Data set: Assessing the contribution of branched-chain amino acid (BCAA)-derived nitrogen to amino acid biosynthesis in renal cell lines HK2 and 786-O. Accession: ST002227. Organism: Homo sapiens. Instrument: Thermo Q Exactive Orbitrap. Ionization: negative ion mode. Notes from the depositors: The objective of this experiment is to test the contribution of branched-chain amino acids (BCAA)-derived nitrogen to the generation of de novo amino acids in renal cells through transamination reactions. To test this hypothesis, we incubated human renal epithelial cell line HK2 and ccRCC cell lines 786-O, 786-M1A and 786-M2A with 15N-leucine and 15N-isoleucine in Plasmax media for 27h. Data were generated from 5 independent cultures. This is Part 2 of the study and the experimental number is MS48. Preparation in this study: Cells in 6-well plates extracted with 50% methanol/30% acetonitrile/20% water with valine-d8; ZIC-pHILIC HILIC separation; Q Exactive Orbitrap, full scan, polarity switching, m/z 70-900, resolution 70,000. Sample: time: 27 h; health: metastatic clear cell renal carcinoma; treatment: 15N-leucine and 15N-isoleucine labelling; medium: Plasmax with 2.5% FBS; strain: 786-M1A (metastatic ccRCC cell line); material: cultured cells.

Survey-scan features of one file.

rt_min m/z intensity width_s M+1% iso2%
13.50 191.039 4.8e4 15 - -
13.52 101.024 2.3e5 13 - -
13.52 372.970 7.2e4 11 - -
13.52 275.017 5.4e4 13 - -
13.54 96.960 6.6e5 11 - -
13.54 290.945 6.2e4 11 - -
13.54 293.997 5.3e4 24 - -
13.56 123.902 4.9e5 14 - -
13.56 85.029 2.7e5 29 - -
13.56 80.917 1.9e5 35 - -
13.56 76.970 1.8e5 11 - -
13.56 166.022 5.7e4 82 - -
13.58 105.936 6.9e5 38 - -
13.58 294.179 5.6e4 8 - -
13.58 122.025 5.1e4 19 - -
13.60 191.028 3.0e5 23 - -
13.60 604.069 2.0e5 10 22 -
13.60 205.035 1.7e5 11 - -
13.60 175.024 7.7e4 24 - -
13.62 294.993 1.9e5 23 - -
13.64 191.012 3.5e5 14 - -
13.64 190.993 1.9e5 9 - -
13.64 80.965 1.9e5 21 - -
13.64 260.892 1.5e5 88 - -
13.64 120.045 6.5e4 225 - -
13.64 500.809 5.3e4 5 - -
13.66 300.884 8.6e4 80 - -
13.66 402.833 6.5e4 35 - -
13.68 84.009 6.9e5 14 - -
13.68 147.030 2.2e5 34 - -
13.70 78.959 7.7e5 14 - -
13.70 96.977 2.1e5 14 - -
13.70 191.047 1.4e5 18 - -
13.70 98.967 1.2e5 224 - -
13.70 190.990 9.4e4 10 - -
13.70 418.798 5.3e4 19 - -
13.73 78.919 1.7e5 34 - -
13.73 304.078 1.5e5 10 - -
13.73 330.861 1.1e5 54 - -
13.73 305.075 8.2e4 6 - -
